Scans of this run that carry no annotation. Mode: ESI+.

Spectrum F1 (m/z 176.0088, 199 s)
77.0016:4 81.9966:2 86.0043:15 86.9936:7 95.0090:100 95.9981:13 104.0133:28 105.0167:3 107.0027:2 116.0054:18 125.0102:11

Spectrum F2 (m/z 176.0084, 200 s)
74.0139:2 86.0029:18 86.9926:8 87.9995:2 95.0083:100 95.9964:9 104.0135:34 105.0124:4 116.0052:25 117.9977:3 125.0092:4 146.0087:6

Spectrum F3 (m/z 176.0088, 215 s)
77.0008:5 79.0219:3 86.0035:39 86.9676:4 87.9331:6 95.0087:100 96.0016:9 104.0139:57 107.0011:7 116.0049:39 120.0016:4 120.9608:4 125.0095:10 146.0087:6

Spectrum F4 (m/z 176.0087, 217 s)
77.0006:3 86.0038:24 86.9940:8 87.9909:3 95.0091:100 95.0965:3 96.0011:11 96.9968:7 104.0133:35 106.9975:2 116.0052:17 118.9918:4 124.9986:3 146.0072:13

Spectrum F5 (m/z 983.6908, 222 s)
343.2229:100 344.2260:18 663.4524:15 664.4526:6

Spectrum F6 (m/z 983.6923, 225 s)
343.2227:100 344.2267:19 663.4539:12 664.4631:4

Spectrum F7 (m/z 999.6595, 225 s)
377.2024:3 395.2080:26 396.2116:9 679.4236:100 680.3619:2 680.4278:36 681.4307:9

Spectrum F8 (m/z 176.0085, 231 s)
77.9871:4 85.9771:5 86.0018:41 86.9923:7 88.0566:6 95.0073:100 95.9942:13 104.0125:54 107.9901:7 116.0034:19 120.0028:4 125.0086:15 134.0144:6 146.0060:17

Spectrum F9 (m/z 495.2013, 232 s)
97.0961:4 326.0650:5 337.0630:4 349.0660:28 361.0979:11 367.0740:21 368.0819:6 375.1117:4 379.1146:10 421.1166:17 439.1328:75 440.1331:22 441.1509:4 495.1973:100

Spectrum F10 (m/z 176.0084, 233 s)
76.9966:7 86.0020:17 86.9942:8 95.0063:100 95.9976:13 103.9830:3 104.0117:29 106.9989:3 116.0031:15 117.0067:2 126.0064:3 130.0636:3 146.0066:7 161.9857:2

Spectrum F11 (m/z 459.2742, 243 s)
177.0147:15 195.0244:26 219.0605:33 233.0763:79 234.0809:12 237.0761:6 275.1234:100 276.1286:16 289.1369:7 317.1334:94 318.1342:20 331.1885:8 335.1418:37 373.1891:6

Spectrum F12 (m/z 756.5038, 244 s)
74.0943:13 93.0711:6 128.1052:9 158.1143:15 287.1236:12 288.1299:6 329.1700:24 350.3012:69 351.3021:12 368.3072:100 369.3175:12 371.1827:8 389.1901:49 390.1902:7

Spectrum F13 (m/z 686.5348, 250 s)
83.0477:2 135.0772:7 151.1099:2 161.1323:2 177.1247:2 205.1575:3 243.1741:3 247.1647:2 257.2196:2 285.2164:7 303.2289:30 304.2322:7 335.2542:100 336.2584:18

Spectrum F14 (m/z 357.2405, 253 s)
356.3599:5 357.1530:4 357.1842:7 357.2363:100

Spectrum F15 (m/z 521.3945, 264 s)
93.0684:7 98.0243:7 109.1051:6 111.0422:5 116.0358:10 133.0993:7 135.1164:5 154.0860:15 161.1363:5 172.0939:5 333.2948:5 350.3060:100 351.3138:17 521.3994:25

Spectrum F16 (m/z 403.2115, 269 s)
135.0797:6 189.0159:5 213.0513:4 231.0639:33 232.0664:5 249.0763:14 273.1113:16 287.1269:71 288.1285:11 329.1743:100 330.1767:17 371.1852:39 372.1871:7 403.2103:20

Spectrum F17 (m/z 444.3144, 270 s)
74.0935:6 81.0702:8 114.0559:6 121.1017:9 123.1171:7 126.0537:8 140.1052:6 149.0962:6 275.1975:5 348.2885:87 366.2986:100 367.3067:16 371.2614:6 395.3659:8

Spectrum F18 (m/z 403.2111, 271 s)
135.0791:6 189.0189:7 213.0525:9 231.0616:47 232.0685:7 249.0751:15 269.1173:6 273.1102:22 287.1272:53 288.1315:14 329.1729:100 330.1753:10 371.1836:47 403.2112:36

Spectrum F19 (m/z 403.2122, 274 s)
135.0789:4 189.0167:5 231.0627:36 232.0672:4 249.0732:10 269.1169:4 273.1124:13 287.1259:58 288.1295:8 329.1739:100 330.1773:17 371.1850:44 372.1883:6 403.2098:25

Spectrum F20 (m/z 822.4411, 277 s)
271.0609:13 287.0911:9 287.1288:54 288.1267:17 329.1764:87 330.1786:33 371.1863:68 381.1143:7 403.2080:100 404.2074:13 413.3233:7 420.3010:9 426.1958:7 432.3568:7

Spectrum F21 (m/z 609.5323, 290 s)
95.0881:17 123.0773:9 138.0923:9 142.1210:8 148.0745:9 163.1476:8 241.0275:10 254.8932:7 285.1309:11 316.2580:100 317.2621:54 446.2353:8 473.4060:7 553.4638:23

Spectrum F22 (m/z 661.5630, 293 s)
342.2754:100 343.2223:15 343.2810:23 344.2249:3 344.2878:3

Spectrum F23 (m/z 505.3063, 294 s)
182.0589:23 210.0576:3 212.0674:9 213.0726:4 226.0883:12 238.0873:4 252.0990:5 364.2252:78 365.2266:13 392.2197:11 464.1085:5 477.3084:13 478.3088:6 505.3046:100

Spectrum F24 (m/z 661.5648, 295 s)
137.0872:4 164.1583:6 264.0847:4 271.2347:6 273.2211:4 291.2306:7 312.2921:5 320.2357:10 341.3987:7 342.2758:100 343.2223:64 343.2811:20 344.2155:9 367.0710:5

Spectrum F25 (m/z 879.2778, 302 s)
116.0517:20 128.1408:2 172.1143:40 286.0349:5 471.1056:100 472.1043:13 473.1020:26

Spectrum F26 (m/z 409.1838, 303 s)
88.0214:4 89.0414:7 97.1045:3 116.0509:36 118.0675:3 128.1448:4 129.1472:6 162.0394:5 172.0920:3 172.1158:100 204.0875:69 261.0230:4 290.1203:4 392.3366:4

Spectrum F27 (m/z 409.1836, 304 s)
72.0758:9 85.9936:9 86.0737:9 86.0961:20 89.0425:7 113.1335:7 116.0531:50 130.0689:7 137.0582:7 172.1143:100 173.1126:7 190.0509:7 204.0850:44 205.0777:11

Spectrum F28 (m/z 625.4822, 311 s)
81.0695:14 93.0678:18 95.0847:14 109.1022:14 121.1025:14 135.0795:30 135.1146:11 149.1301:10 177.1256:12 303.2322:95 304.2350:15 305.2505:17 321.2392:100 322.2466:19

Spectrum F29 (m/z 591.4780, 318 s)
95.0867:38 107.0828:26 109.1004:45 133.0998:28 147.1133:30 149.1341:27 161.1317:25 175.1466:52 177.1634:47 271.2384:74 303.2306:66 321.2429:100 348.2861:25 384.3114:44

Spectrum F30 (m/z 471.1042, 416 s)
115.8611:5 116.0473:31 128.1433:5 152.9313:3 156.8800:5 172.1133:100 173.1124:8 208.0702:5 268.0229:4 286.0313:12 288.0264:4 317.0001:4 396.1652:4 468.4240:3

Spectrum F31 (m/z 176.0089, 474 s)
76.9981:3 77.9877:4 86.0034:34 86.9941:5 95.0090:100 96.0018:8 96.9948:2 104.0143:41 107.0020:3 107.9935:3 116.0054:40 118.0014:2 125.0103:16 146.0077:13

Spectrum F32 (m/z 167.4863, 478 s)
78.0157:25 88.0142:20 88.9685:18 92.9939:53 99.9988:100 100.9886:51 101.9976:89 104.9674:20 108.0164:83 109.0065:52 111.0025:33 137.0149:26 138.0144:33 155.9529:34

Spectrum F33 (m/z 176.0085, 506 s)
77.9914:3 86.0027:24 86.9913:10 92.9782:2 95.0082:100 96.0081:7 104.0151:34 105.0101:5 106.9927:3 109.0279:4 116.0039:15 117.0039:3 125.0109:9 146.0078:5

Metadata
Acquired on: Maxis II HD Bruker q-TOF
Run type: standard
Material: 5-(1,2,4a,5-tetramethyl-7-oxo-3,4,8,8a-tetrahydro-2H-naphthalen-1-yl)-3-methylpentanoic acid
Title: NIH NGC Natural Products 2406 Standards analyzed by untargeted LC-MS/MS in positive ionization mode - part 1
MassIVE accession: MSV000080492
